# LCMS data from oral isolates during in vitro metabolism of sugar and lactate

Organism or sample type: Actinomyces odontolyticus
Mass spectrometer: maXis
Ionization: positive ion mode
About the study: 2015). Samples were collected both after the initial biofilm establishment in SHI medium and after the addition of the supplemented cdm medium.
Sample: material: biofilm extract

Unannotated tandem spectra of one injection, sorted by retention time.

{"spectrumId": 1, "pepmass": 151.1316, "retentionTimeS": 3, "mz": [91.0532,102.9553,110.0088,111.0086,116.9337,120.0801,121.0891,128.9860,132.0083,134.0946,134.1747,135.1044,136.1064,138.0943,141.9611,148.1084,151.1307], "intensity": [0.11,0.10,0.09,0.14,0.13,0.21,0.08,0.10,0.12,0.52,0.08,1.00,0.18,0.11,0.07,0.14,0.38]}

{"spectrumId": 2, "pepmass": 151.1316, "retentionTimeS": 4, "mz": [106.0599,110.0065,110.9751,119.0653,120.0802,121.0847,126.9486,131.0693,132.0017,133.9881,134.0958,135.1037,136.1078,151.1312], "intensity": [0.03,0.04,0.04,0.04,0.33,0.10,0.02,0.05,0.04,0.04,0.32,1.00,0.12,0.23]}

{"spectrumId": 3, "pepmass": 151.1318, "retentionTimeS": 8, "mz": [93.0599,95.0692,104.0485,106.0667,108.0840,119.0727,120.0791,122.0588,122.0984,124.0102,132.0022,133.0864,134.0709,134.0957,134.9397,135.1044,135.9764,136.1076,137.1136,148.1131,149.1151,151.1306], "intensity": [0.03,0.02,0.02,0.03,0.02,0.02,0.16,0.02,0.03,0.02,0.06,0.02,0.02,0.36,0.02,1.00,0.02,0.16,0.03,0.04,0.03,0.16]}

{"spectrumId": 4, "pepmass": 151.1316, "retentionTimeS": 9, "mz": [93.0541,93.0695,105.0639,106.0644,107.0067,114.0314,117.1338,119.0195,119.0756,120.0819,121.0832,122.1006,124.0156,127.0516,132.0072,134.0967,135.1042,136.1072,137.1145,141.0920,148.1097,151.1329], "intensity": [0.02,0.02,0.02,0.04,0.02,0.02,0.02,0.03,0.02,0.08,0.05,0.02,0.02,0.02,0.03,0.33,1.00,0.10,0.02,0.02,0.02,0.19]}

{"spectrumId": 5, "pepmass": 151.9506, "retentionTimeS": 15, "mz": [95.0848,98.9740,102.0546,105.9655,107.0706,107.9618,119.0783,120.0776,121.0869,122.0633,122.0941,123.1012,126.9351,128.9928,134.0733,134.0960,135.1042,136.1080,137.0275,146.9939,149.1201,150.1269], "intensity": [0.03,0.03,0.04,0.03,0.03,0.03,0.03,0.16,0.03,0.03,0.04,0.03,0.03,0.03,0.03,0.23,0.62,0.06,0.04,0.03,0.07,1.00]}

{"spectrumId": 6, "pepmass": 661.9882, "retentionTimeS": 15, "mz": [120.0031,132.9098,176.9717,226.9527,233.1284,265.8988,360.8905,365.8437,378.8617,384.9288,417.1406,424.8705,426.8706,452.9054,458.8052,464.8034,491.8255,516.8159,540.0319,548.8827,622.0407,659.9860], "intensity": [0.13,0.14,0.11,0.11,0.13,0.13,0.11,0.14,0.11,0.13,0.12,0.12,0.15,0.11,0.12,0.12,0.11,0.11,0.18,0.13,0.12,1.00]}

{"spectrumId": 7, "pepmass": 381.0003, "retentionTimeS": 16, "mz": [98.9705,132.9044,182.9662,200.0445,200.9689,203.0518,203.9990,204.0536,212.9175,214.9610,227.9372,244.9180,259.0058,270.9429,282.9212,288.9922,295.1927,314.1997,341.2325,350.9883,355.2442,361.9978], "intensity": [0.08,0.12,0.09,0.08,0.08,1.00,0.07,0.08,0.07,0.09,0.09,0.07,0.08,0.08,0.11,0.08,0.08,0.08,0.08,0.08,0.08,0.08]}

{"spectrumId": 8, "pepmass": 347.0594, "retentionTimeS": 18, "mz": [109.9980,110.9749,119.0239,131.0076,137.0687,154.9996,155.0555,178.9094,207.0286,207.0573,212.0498,219.0239,228.9873,238.0214,241.0307,259.0600,266.9998,269.9999,279.0345,290.0688,294.0173,347.0580], "intensity": [0.13,0.15,0.22,0.13,0.16,0.15,0.14,0.14,0.14,0.13,0.15,0.16,0.15,0.14,0.15,0.15,0.15,0.16,0.14,0.15,0.14,1.00]}

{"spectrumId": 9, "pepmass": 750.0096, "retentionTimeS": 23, "mz": [129.0531,130.0844,132.9047,149.1345,250.9593,267.7645,297.2715,316.9958,443.2117,488.0058,495.0742,504.9893,506.3273,556.9919,572.4948,595.9584,602.0322,604.0164,627.6023,644.0139,645.0096,705.9880], "intensity": [0.09,0.11,1.00,0.08,0.10,0.09,0.12,0.08,0.09,0.11,0.09,0.09,0.11,0.09,0.10,0.12,0.08,0.09,0.10,0.09,0.10,0.12]}

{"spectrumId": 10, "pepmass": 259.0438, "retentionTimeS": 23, "mz": [100.9937,105.0170,123.0590,128.9903,130.9506,136.9314,137.0716,142.9847,162.0123,168.9602,171.9508,177.0350,187.9217,188.0090,192.0198,193.0166,228.0270,228.9957,230.0118,241.0245,257.2449,259.0415], "intensity": [0.08,0.08,0.09,0.08,0.08,0.08,0.08,0.08,0.09,0.09,0.08,0.08,0.16,0.08,0.09,0.08,0.09,0.08,0.08,0.09,0.14,1.00]}

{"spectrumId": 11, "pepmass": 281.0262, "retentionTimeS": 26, "mz": [101.0216,135.0056,153.0155,160.9753,161.0233,162.9970,164.9717,169.0093,178.9812,181.0080,181.9257,182.0112,187.0197,189.0118,212.0005,225.0376,227.0543,230.1203,235.0159,263.0158,264.0194,279.0958], "intensity": [0.09,0.13,0.07,0.11,0.07,1.00,0.06,0.07,0.08,0.65,0.07,0.11,0.06,0.07,0.06,0.08,0.06,0.07,0.10,0.29,0.06,0.07]}

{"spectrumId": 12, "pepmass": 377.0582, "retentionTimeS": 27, "mz": [113.0064,133.0070,141.0022,159.0128,161.0046,177.0237,179.0114,187.0159,195.0125,213.0231,214.0242,215.0148,223.0083,233.0226,241.0189,243.0102,259.0291,260.0316,261.0197,277.0383,278.0418,279.0354], "intensity": [0.10,0.10,0.18,0.14,0.11,0.10,0.10,0.09,0.10,0.23,0.11,0.13,0.14,0.14,0.56,0.09,1.00,0.30,0.31,0.77,0.18,0.19]}

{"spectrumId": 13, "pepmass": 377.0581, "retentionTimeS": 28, "mz": [133.0061,141.0011,153.0040,159.0137,169.0067,179.0119,195.0153,197.0268,213.0221,215.0112,231.0321,233.0280,233.0526,241.0180,242.0165,243.0190,259.0297,260.0290,261.0203,277.0387,278.0418,279.0319], "intensity": [0.09,0.08,0.07,0.18,0.09,0.15,0.12,0.13,0.21,0.16,0.12,0.09,0.09,0.53,0.12,0.10,1.00,0.39,0.20,0.91,0.22,0.12]}

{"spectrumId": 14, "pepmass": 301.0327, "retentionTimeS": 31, "mz": [101.0180,102.0142,104.0119,124.0101,146.0229,156.9800,163.0017,166.0214,176.0116,181.0058,183.0029,184.9785,191.0164,192.0500,198.9788,200.0268,201.0175,216.0064,235.9624,241.0290,270.9718,293.0487], "intensity": [0.14,0.16,0.16,0.17,0.15,0.25,0.21,0.18,0.16,0.20,1.00,0.20,0.31,0.15,0.27,0.15,0.15,0.15,0.28,0.29,0.15,0.18]}

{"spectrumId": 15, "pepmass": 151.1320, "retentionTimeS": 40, "mz": [91.0549,107.0746,109.9625,117.0713,118.0639,120.0803,121.0901,122.0571,129.0152,132.0025,132.0826,133.0083,134.0616,134.0962,135.1046,136.1063,136.9295,136.9528,137.1112,148.1084,149.1174,151.1311], "intensity": [0.04,0.07,0.04,0.04,0.04,0.18,0.04,0.04,0.04,0.04,0.05,0.04,0.04,0.23,1.00,0.14,0.03,0.03,0.03,0.04,0.04,0.25]}

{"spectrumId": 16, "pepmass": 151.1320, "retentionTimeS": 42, "mz": [95.0672,107.0067,109.0088,118.0596,120.0781,122.0984,128.0202,132.0003,134.0969,134.8462,134.9387,135.0236,135.1039,136.0244,136.1059,136.9272,137.1019,148.1082,149.0202,149.1174,151.1295], "intensity": [0.03,0.04,0.06,0.06,0.27,0.05,0.05,0.05,0.34,0.03,0.05,0.02,1.00,0.02,0.20,0.03,0.05,0.07,0.05,0.05,0.40]}

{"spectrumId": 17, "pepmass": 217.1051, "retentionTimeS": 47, "mz": [107.0870,110.9746,111.0839,112.0383,119.0825,125.0963,128.9858,134.9664,142.9966,154.0002,154.0397,159.9669,167.0127,174.1289,174.9902,175.9932,187.1205,193.0000,197.0856,214.9781,215.1766,217.1036], "intensity": [0.10,0.08,0.12,0.12,0.12,0.09,0.08,0.13,0.09,0.08,0.11,0.10,0.13,0.11,0.15,0.09,0.09,0.18,0.10,0.09,0.11,1.00]}

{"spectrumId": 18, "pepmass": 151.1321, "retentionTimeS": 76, "mz": [91.0569,106.0639,110.9770,120.0825,121.0802,122.0193,124.0767,128.0203,128.9836,132.0023,134.0988,135.1042,136.1076,146.9962,148.1082,149.1321,151.1288], "intensity": [0.08,0.07,0.06,0.12,0.06,0.07,0.06,0.06,0.12,0.19,0.29,1.00,0.17,0.07,0.08,0.08,0.28]}

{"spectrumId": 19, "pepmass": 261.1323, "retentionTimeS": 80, "mz": [105.0721,127.0269,128.9836,131.0007,141.9561,156.0868,181.0239,183.0189,183.9948,190.9293,215.0220,220.0855,223.1667,224.0327,225.0317,237.1104,238.0307,241.0461,249.1435,255.0428,259.0055,261.1302], "intensity": [0.09,0.12,0.22,0.09,0.08,0.08,0.09,0.09,0.08,0.08,0.07,0.08,0.08,0.07,0.09,0.09,0.08,0.08,0.07,0.08,0.07,1.00]}

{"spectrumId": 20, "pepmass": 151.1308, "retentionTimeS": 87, "mz": [88.0119,93.0676,101.0058,106.0086,107.0699,120.0793,121.0842,122.0919,124.0147,129.0221,132.0038,132.0805,134.0950,134.1562,134.9388,135.1034,135.1515,136.1102,137.1113,146.9962,148.1180,151.1296], "intensity": [0.07,0.07,0.08,0.07,0.17,0.16,0.07,0.04,0.07,0.06,0.23,0.05,0.25,0.04,0.07,1.00,0.06,0.09,0.06,0.09,0.07,0.54]}

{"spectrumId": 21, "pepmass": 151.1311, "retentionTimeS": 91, "mz": [98.9660,108.0861,110.9729,118.0683,119.0674,120.0804,121.0802,128.9836,132.0025,133.0176,134.0976,135.1033,136.1088,136.9831,142.0677,149.1199,151.1302], "intensity": [0.08,0.04,0.07,0.04,0.07,0.15,0.08,0.08,0.16,0.08,0.30,1.00,0.11,0.06,0.06,0.17,0.30]}

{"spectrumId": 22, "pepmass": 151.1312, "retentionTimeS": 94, "mz": [93.0714,95.0692,104.0444,107.0746,110.0085,111.9772,115.0517,118.0575,119.0717,120.0806,122.0039,128.0248,128.9881,132.0056,134.0957,134.9410,135.1038,136.1065,143.0371,151.1297], "intensity": [0.08,0.07,0.09,0.05,0.07,0.07,0.07,0.07,0.08,0.18,0.04,0.07,0.07,0.16,0.35,0.07,1.00,0.30,0.07,0.24]}

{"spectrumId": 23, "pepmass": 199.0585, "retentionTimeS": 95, "mz": [96.9333,101.9459,102.9450,117.9299,121.0736,122.0368,123.9903,125.0251,126.0285,130.9734,134.0478,135.9456,138.9713,140.0405,157.9722,165.0025,174.9695,182.0966,194.0466,194.9903,197.1248,199.0570], "intensity": [0.07,0.07,0.06,0.07,0.06,0.08,0.09,0.08,0.05,0.09,0.06,0.07,0.05,0.11,0.06,0.07,0.08,0.05,0.08,0.07,0.06,1.00]}

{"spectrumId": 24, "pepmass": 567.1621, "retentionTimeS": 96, "mz": [143.0371,153.0238,155.0021,159.0295,169.0161,173.0119,181.0373,183.0701,187.0308,197.0187,213.0417,215.0243,233.0331,251.0381,294.0617,305.0839,329.0883,349.0811,351.0476,391.0875,392.0942,526.9903], "intensity": [0.12,0.12,0.12,0.11,0.19,0.17,0.12,0.11,0.13,0.11,0.18,0.19,0.31,0.11,0.12,0.11,0.18,0.16,0.12,1.00,0.16,0.12]}

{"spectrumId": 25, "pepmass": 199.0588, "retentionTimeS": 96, "mz": [111.0441,128.0608,129.9528,130.9711,132.9923,140.0420,140.9620,141.9585,147.0010,152.0210,153.0583,158.9641,161.0158,169.1336,176.9905,178.9015,178.9680,182.9570,184.0029,189.0502,197.1304,199.0573], "intensity": [0.07,0.07,0.08,0.07,0.08,0.10,0.08,0.07,0.07,0.07,0.09,0.08,0.08,0.07,0.08,0.09,0.08,0.06,0.09,0.10,0.06,1.00]}

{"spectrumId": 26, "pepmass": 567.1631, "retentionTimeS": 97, "mz": [98.9749,127.0090,173.0139,181.0400,188.9435,197.0095,213.0382,215.0210,216.1002,233.0326,236.0544,241.0801,251.0423,287.0744,289.0610,329.0871,331.0610,347.0938,349.0858,391.0896,392.0952,393.3156], "intensity": [0.13,0.12,0.13,0.14,0.12,0.12,0.13,0.40,0.21,0.17,0.13,0.12,0.17,0.16,0.18,0.22,0.13,0.18,0.21,1.00,0.32,0.13]}

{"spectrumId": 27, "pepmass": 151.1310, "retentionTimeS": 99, "mz": [93.0695,104.0465,106.0638,107.0705,107.0891,109.0857,110.0084,116.9305,120.0814,121.0845,122.0918,124.0878,128.9862,132.0004,134.0960,135.1039,136.1084,137.1159,139.0100,148.1117,151.1302], "intensity": [0.11,0.11,0.05,0.10,0.09,0.10,0.12,0.11,0.08,0.17,0.05,0.06,0.12,0.08,0.70,1.00,0.24,0.08,0.11,0.08,0.31]}

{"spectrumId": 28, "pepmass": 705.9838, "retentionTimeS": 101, "mz": [130.1618,332.9672,373.9539,375.9578,378.9040,428.8833,443.7609,453.9814,455.9318,479.9894,542.9165,580.9400,582.0181,602.0189,608.4758,614.4155,619.4873,637.9755,644.0095,645.0078,663.0185,705.9838], "intensity": [0.11,0.11,0.10,0.11,0.13,0.10,0.11,0.18,0.15,0.13,0.12,0.14,0.16,0.17,0.12,0.13,0.13,0.13,1.00,0.17,0.11,0.31]}

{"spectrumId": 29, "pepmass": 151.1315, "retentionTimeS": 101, "mz": [106.0628,118.0748,119.0695,120.0813,121.0300,121.0867,130.0186,132.0050,134.0958,134.9433,135.1031,136.1054,148.1131,149.0203,151.1300], "intensity": [0.06,0.11,0.06,0.09,0.06,0.09,0.06,0.04,0.41,0.06,1.00,0.22,0.10,0.05,0.22]}

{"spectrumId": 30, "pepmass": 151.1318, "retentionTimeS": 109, "mz": [104.9049,107.0808,110.9777,114.9685,119.0174,120.0809,121.0845,128.0270,128.9881,132.0021,134.0950,134.9434,135.0312,135.1031,135.1492,136.1066,136.9878,138.0554,140.0397,151.1294], "intensity": [0.10,0.13,0.08,0.09,0.11,0.23,0.09,0.12,0.09,0.17,0.42,0.11,0.12,1.00,0.10,0.09,0.07,0.12,0.11,0.52]}

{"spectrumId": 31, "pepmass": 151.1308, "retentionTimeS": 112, "mz": [57.0148,91.0520,110.0087,110.9666,112.0067,115.9415,120.0793,124.0235,128.9768,130.0163,132.0036,132.0827,134.0570,134.0969,135.1042,136.1089,148.1155,149.0592,149.1199,151.1301], "intensity": [0.11,0.13,0.12,0.10,0.13,0.12,0.11,0.13,0.10,0.12,0.20,0.14,0.09,0.25,1.00,0.20,0.07,0.13,0.11,0.71]}

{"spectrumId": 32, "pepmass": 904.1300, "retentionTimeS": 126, "mz": [261.1292,283.1050,284.1078,286.1335,288.1096,302.1226,318.0386,339.9798,351.0216,379.0164,508.9776,524.9092,548.9755,562.5908,586.0405,586.5128,613.5328,644.0109,645.0058,677.9627,750.0062,784.7916], "intensity": [0.06,0.19,0.06,0.05,0.05,0.05,0.04,0.05,0.04,0.05,0.04,0.05,0.04,0.05,0.05,0.05,0.06,1.00,0.18,0.05,0.05,0.04]}

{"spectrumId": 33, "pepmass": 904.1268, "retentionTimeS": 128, "mz": [184.0219,187.1452,283.1021,284.1107,320.8914,459.5022,527.7355,529.9873,550.9078,560.0778,597.3394,622.0236,644.0090,645.0168,646.0028,646.0691,652.6721,752.9415,808.9144,828.1191,839.1574,902.1092], "intensity": [0.12,0.08,0.33,0.10,0.09,0.11,0.08,0.07,0.09,0.10,0.10,0.09,1.00,0.13,0.08,0.09,0.09,0.07,0.08,0.08,0.08,0.08]}

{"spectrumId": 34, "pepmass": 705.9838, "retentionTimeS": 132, "mz": [270.0132,343.2241,394.3052,430.9425,440.0627,494.1274,542.9213,553.0024,556.9266,562.0341,573.8769,582.0227,595.8762,601.9252,602.0128,602.9999,643.6685,644.0101,645.0116,646.0148,646.1096,705.9762], "intensity": [0.12,0.11,0.08,0.09,0.11,0.09,0.09,0.11,0.09,0.11,0.08,0.11,0.07,0.08,0.26,0.10,0.09,1.00,0.25,0.09,0.08,0.26]}

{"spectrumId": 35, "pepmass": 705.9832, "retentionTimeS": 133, "mz": [248.9112,310.9729,331.9875,377.8898,455.9640,519.7606,530.1614,538.0031,555.9454,557.9932,560.9589,566.8000,574.0247,581.9985,602.0239,603.0220,603.8652,632.4882,634.4467,644.0060,645.0042,705.9838], "intensity": [0.14,0.10,0.10,0.12,0.11,0.14,0.15,0.11,0.11,0.17,0.11,0.13,0.12,0.12,0.22,0.10,0.14,0.12,0.10,1.00,0.20,0.37]}

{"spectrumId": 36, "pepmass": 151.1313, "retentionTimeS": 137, "mz": [49.9284,91.0492,104.0160,105.0619,106.0003,106.0639,107.9186,110.9730,116.0593,117.0692,120.0824,121.0867,127.9865,128.9836,128.9994,132.0036,134.0964,134.9400,135.1031,136.1087,151.1313], "intensity": [0.06,0.07,0.06,0.07,0.05,0.05,0.03,0.07,0.06,0.09,0.09,0.07,0.08,0.05,0.07,0.12,0.14,0.08,1.00,0.07,0.23]}

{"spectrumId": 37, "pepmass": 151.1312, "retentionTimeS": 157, "mz": [91.0531,93.0676,105.0721,106.0085,106.0598,108.0779,110.9729,112.0046,114.9322,120.0805,122.0984,123.1011,128.9854,130.0663,132.0006,132.0187,134.0958,135.1039,135.1654,136.1087,137.1486,151.1332], "intensity": [0.06,0.06,0.06,0.05,0.05,0.06,0.04,0.05,0.05,0.26,0.08,0.04,0.05,0.04,0.05,0.06,0.39,1.00,0.04,0.17,0.04,0.05]}

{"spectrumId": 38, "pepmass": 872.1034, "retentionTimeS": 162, "mz": [249.1059,251.0825,255.0747,268.1100,410.7832,453.3669,456.4187,486.5256,519.4883,522.8641,540.0361,540.9244,622.0131,622.8951,623.0242,644.0109,645.0125,678.8727,697.9442,700.7230,741.8261,752.0625], "intensity": [0.08,0.22,0.09,0.08,0.06,0.09,0.05,0.09,0.07,0.06,0.08,0.05,0.12,0.09,0.07,1.00,0.15,0.06,0.05,0.06,0.06,0.08]}

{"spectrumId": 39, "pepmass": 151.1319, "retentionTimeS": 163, "mz": [91.0569,94.0764,101.9661,106.9883,107.0686,110.9750,117.0585,118.0662,120.0824,122.0919,134.0957,135.1034,136.1077,137.1207,151.1312], "intensity": [0.04,0.06,0.05,0.06,0.03,0.05,0.05,0.05,0.10,0.09,0.29,1.00,0.15,0.02,0.16]}

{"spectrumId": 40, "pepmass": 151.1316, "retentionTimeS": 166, "mz": [106.0659,110.0064,110.9728,111.9814,117.0606,120.0809,128.9859,130.9985,131.9752,132.0022,134.0951,135.1033,136.1060,148.1082,151.1315], "intensity": [0.06,0.08,0.07,0.06,0.07,0.10,0.07,0.07,0.06,0.21,0.43,1.00,0.15,0.04,0.30]}

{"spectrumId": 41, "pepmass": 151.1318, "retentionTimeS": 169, "mz": [97.9687,105.0619,107.0737,110.0064,110.9749,118.0604,119.0738,120.0758,134.0947,135.1033,136.1034,136.9342,137.1042,137.1252,146.9962,148.1179,149.1199,151.1280], "intensity": [0.03,0.04,0.05,0.08,0.02,0.04,0.05,0.07,0.21,1.00,0.12,0.03,0.03,0.04,0.03,0.05,0.04,0.10]}

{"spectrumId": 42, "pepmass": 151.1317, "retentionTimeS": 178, "mz": [90.9809,91.0549,94.0647,106.0638,110.9707,112.0025,116.9289,116.9637,120.0247,120.0792,125.0140,128.9881,131.0454,132.0028,133.0910,134.0968,134.8462,134.9448,135.1047,136.1076,148.1155,151.1287], "intensity": [0.07,0.09,0.09,0.07,0.08,0.07,0.08,0.06,0.10,0.12,0.05,0.10,0.07,0.08,0.09,0.36,0.05,0.10,1.00,0.21,0.09,0.26]}

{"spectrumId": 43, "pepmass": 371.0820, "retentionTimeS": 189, "mz": [130.9962,159.0105,177.0217,183.1543,195.0323,200.0302,205.0131,214.0193,223.0243,241.0351,247.9293,288.0474,288.1873,295.1651,297.0573,325.0752,337.0066,340.0017,349.0072,353.0635,354.0700,369.1778], "intensity": [0.14,0.68,1.00,0.17,0.19,0.15,0.28,0.15,0.15,0.23,0.18,0.39,0.18,0.14,0.17,0.27,0.14,0.16,0.16,0.55,0.16,0.20]}

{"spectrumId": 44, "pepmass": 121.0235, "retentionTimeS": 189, "mz": [102.0484,103.0542,104.0582,105.0701,121.0210], "intensity": [0.11,1.00,0.10,0.09,0.17]}

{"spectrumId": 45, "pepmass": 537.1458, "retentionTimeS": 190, "mz": [159.0093,160.0123,177.0211,195.0311,196.0349,205.0165,214.0222,223.0291,241.0366,246.9776,288.0492,318.0101,325.0790,353.0697,371.0801,372.0832,373.0792,374.0770,382.9980,389.0859,390.0975,489.2905], "intensity": [0.83,0.17,0.64,0.24,0.17,0.31,0.14,0.37,0.25,0.11,0.19,0.13,0.17,0.18,1.00,0.24,0.23,0.11,0.11,0.58,0.27,0.12]}

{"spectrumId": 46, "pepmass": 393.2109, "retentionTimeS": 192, "mz": [140.9833,149.0229,149.0495,167.0334,182.9964,240.1418,257.9721,263.0376,265.0847,271.9329,282.1449,289.0529,312.0899,328.1476,328.9268,338.9935,351.0067,360.0071,362.9789,369.0059,377.9323,393.2075], "intensity": [0.10,0.14,0.14,0.10,0.11,0.13,0.11,0.11,0.11,0.16,0.11,0.13,0.12,0.10,0.13,0.11,0.13,0.18,0.12,0.10,0.11,1.00]}

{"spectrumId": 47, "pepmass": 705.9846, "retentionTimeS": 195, "mz": [262.8279,320.0507,324.9111,351.9023,404.9714,424.1671,424.9770,432.9113,486.9077,493.1282,539.9992,589.0268,594.9681,619.9879,622.0160,640.5167,644.0076,645.0117,663.5980,667.0270,667.9576,705.9808], "intensity": [0.16,0.17,0.23,0.15,0.18,0.14,0.18,0.19,0.16,0.16,0.19,0.20,0.15,0.15,0.15,0.15,1.00,0.15,0.18,0.14,0.17,0.37]}

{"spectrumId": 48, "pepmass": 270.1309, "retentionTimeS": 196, "mz": [103.0805,128.9520,134.0617,138.1258,139.0054,144.9980,158.9644,165.0614,166.0190,168.9216,183.0261,201.0562,202.9967,207.1634,211.1460,217.0668,229.0471,233.8216,239.1498,252.1084,254.2554,270.1308], "intensity": [0.09,0.11,0.09,0.12,0.09,0.10,0.08,0.11,0.10,0.09,0.12,0.09,0.09,0.12,0.16,0.08,0.09,0.09,0.15,0.08,0.09,1.00]}

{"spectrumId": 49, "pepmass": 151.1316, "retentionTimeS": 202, "mz": [87.9652,105.0599,107.0705,110.0126,110.9749,120.0836,122.0610,122.0984,128.9813,132.0049,134.0960,134.9387,135.0751,135.1038,135.9787,136.1064,148.9547,149.1223,151.1322], "intensity": [0.10,0.12,0.09,0.16,0.07,0.09,0.10,0.07,0.09,0.09,0.56,0.08,0.04,1.00,0.10,0.07,0.06,0.09,0.37]}

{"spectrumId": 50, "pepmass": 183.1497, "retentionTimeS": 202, "mz": [97.9667,101.9502,113.9656,115.0531,119.9593,126.9551,139.0499,140.0491,140.9856,141.0565,141.9608,142.0628,142.9990,143.0537,143.9979,146.9600,156.9732,158.1198,159.0144,167.0565,168.0664,168.9033], "intensity": [0.34,0.91,0.47,1.00,0.52,0.36,0.58,0.59,0.42,0.53,0.91,0.36,0.48,0.39,0.36,0.52,0.37,0.42,0.44,0.42,0.56,0.42]}

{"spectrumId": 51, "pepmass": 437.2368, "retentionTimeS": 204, "mz": [114.9151,156.8960,184.9247,210.9183,233.1221,247.9576,274.1328,287.0398,287.9914,288.9852,299.1412,307.1383,330.0719,332.9381,351.9768,367.2760,377.0159,393.1401,414.9846,417.2174,435.0878,437.2326], "intensity": [0.14,0.21,0.09,0.08,0.14,0.08,0.09,0.09,0.12,0.12,0.12,0.14,0.17,0.10,0.12,0.08,0.09,0.09,0.13,0.12,0.08,1.00]}

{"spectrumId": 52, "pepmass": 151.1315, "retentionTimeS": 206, "mz": [91.0530,100.9637,104.0525,119.0174,120.0814,122.0940,130.9962,132.0062,134.0547,134.0991,135.1036,136.1063,137.9561,142.9799,146.9962,151.1304], "intensity": [0.05,0.05,0.05,0.14,0.12,0.08,0.08,0.09,0.07,0.24,1.00,0.29,0.05,0.08,0.07,0.18]}

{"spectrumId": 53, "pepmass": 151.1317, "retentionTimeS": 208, "mz": [89.9398,90.9771,91.0530,105.0333,105.0701,114.0527,115.0545,120.0790,123.0966,125.0162,128.9830,130.0163,130.0639,132.0022,132.9005,133.9280,134.0967,135.1039,136.0297,138.0894,148.1106,151.1303], "intensity": [0.05,0.06,0.05,0.06,0.05,0.05,0.06,0.16,0.05,0.05,0.09,0.05,0.05,0.05,0.05,0.06,0.33,1.00,0.05,0.05,0.06,0.26]}

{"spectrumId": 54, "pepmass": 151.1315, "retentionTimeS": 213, "mz": [91.0530,107.0766,118.0639,119.0759,120.0820,121.0845,130.9961,131.9774,132.0003,133.0473,134.0958,134.9456,134.9756,135.1035,136.0668,136.1091,137.1206,149.0615,151.1301], "intensity": [0.09,0.11,0.08,0.09,0.28,0.09,0.06,0.06,0.07,0.07,0.43,0.08,0.05,1.00,0.08,0.50,0.07,0.10,0.57]}

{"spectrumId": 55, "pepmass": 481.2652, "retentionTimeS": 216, "mz": [159.8839,217.0754,232.0324,246.9306,250.1465,256.8767,261.9121,278.0778,280.9359,295.1957,318.9050,323.9644,323.9967,382.0053,406.9679,409.1227,414.9925,432.9233,434.9547,447.4913,452.5406,481.2599], "intensity": [0.09,0.09,0.07,0.07,0.08,0.09,0.12,0.10,0.10,0.07,0.09,0.08,0.12,0.11,0.08,0.09,0.09,0.09,0.07,0.08,0.10,1.00]}

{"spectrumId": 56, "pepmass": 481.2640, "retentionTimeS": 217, "mz": [146.0254,227.9129,251.1202,254.0903,259.1817,259.9192,280.9693,285.1278,289.9705,303.1820,354.8313,379.0511,380.9910,404.8270,441.2929,449.9830,478.1685,481.2592], "intensity": [0.12,0.09,0.09,0.07,0.09,0.07,0.10,0.06,0.11,0.07,0.10,0.08,0.07,0.07,0.09,0.10,0.09,1.00]}

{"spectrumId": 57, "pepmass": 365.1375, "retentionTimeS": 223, "mz": [92.9735,184.9733,230.9847,236.1369,243.0866,252.0198,265.1494,284.0232,291.0424,291.9972,293.1410,298.0510,306.0162,319.0828,322.1617,324.2225,328.3278,334.3230,341.1954,343.0212,360.2426,365.1343], "intensity": [0.10,0.09,0.10,0.10,0.09,0.09,0.10,0.14,0.10,0.15,0.10,0.11,0.08,0.09,0.10,0.08,0.10,0.10,0.08,0.11,0.11,1.00]}

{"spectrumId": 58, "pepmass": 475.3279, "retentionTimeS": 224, "mz": [125.9949,135.0011,153.1272,158.0797,158.9667,162.9865,191.9315,206.9255,223.1043,236.0176,238.9742,280.0460,293.9866,315.0571,321.0125,330.1332,343.1280,375.7725,384.8541,404.4786,413.1338,475.3220], "intensity": [0.09,0.10,0.11,0.10,0.10,0.10,0.10,0.11,0.10,0.10,0.10,0.11,0.13,0.09,0.12,0.11,0.11,0.09,0.10,0.14,0.16,1.00]}

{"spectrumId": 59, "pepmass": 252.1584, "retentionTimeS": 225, "mz": [107.0767,123.0370,130.0730,134.9780,153.0854,171.0179,173.0958,175.0257,177.0112,195.9168,209.0437,230.9485,231.9355,235.1502,236.9358,245.1187,249.1090,250.1372,250.2473,252.1558], "intensity": [0.07,0.07,0.06,0.09,0.09,0.06,0.11,0.08,0.07,0.08,0.05,0.08,0.03,0.05,0.10,0.08,0.06,0.07,0.03,1.00]}

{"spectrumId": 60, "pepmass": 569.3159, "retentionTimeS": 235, "mz": [130.9985,154.9477,250.0586,253.1015,265.0944,290.9610,322.9947,323.9324,343.9656,374.9899,421.0555,434.0797,441.1781,450.1562,480.0766,484.9685,490.0129,516.9694,536.1996,539.9205,541.0031,569.3136], "intensity": [0.07,0.08,0.10,0.09,0.09,0.09,0.10,0.07,0.10,0.08,0.08,0.09,0.06,0.07,0.06,0.08,0.08,0.12,0.06,0.07,0.06,1.00]}

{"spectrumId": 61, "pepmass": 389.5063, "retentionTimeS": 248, "mz": [136.9762,191.0367,207.0975,209.9916,211.9921,227.9131,262.9409,278.9915,293.9698,300.9961,308.9828,327.9567,331.0744,339.0009,358.0151,359.2199,360.0077,367.0017,371.2804,371.7292,371.9633,387.2867], "intensity": [0.71,0.67,0.64,0.64,0.78,0.84,0.80,0.69,0.81,0.71,0.82,0.69,0.71,1.00,0.67,0.66,0.60,0.65,0.67,0.64,0.63,0.77]}

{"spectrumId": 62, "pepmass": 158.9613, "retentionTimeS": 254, "mz": [98.9640,102.0887,104.0607,105.0330,105.0684,106.0352,113.9625,115.0524,115.9629,118.0141,120.0182,128.9452,129.0175,133.0652,136.0275,137.9702,138.0591,146.0880,147.9823,153.9979,154.9477,156.0272], "intensity": [0.22,0.21,0.27,1.00,0.21,0.26,0.15,0.58,0.18,0.19,0.16,0.20,0.16,0.80,0.23,0.14,0.21,0.12,0.17,0.15,0.19,0.25]}

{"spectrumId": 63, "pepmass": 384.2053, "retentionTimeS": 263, "mz": [96.0790,167.0232,219.9971,233.0737,253.1397,271.2509,289.9979,291.2159,292.9539,295.1913,309.9982,313.2043,331.2085,342.0050,343.9879,351.9285,360.0617,361.0328,365.1056,368.0319,370.0370,384.2040], "intensity": [0.12,0.14,0.11,0.11,0.13,0.11,0.16,0.11,0.13,0.23,0.15,0.11,0.13,0.11,0.10,0.11,0.14,0.18,0.15,0.11,0.12,1.00]}
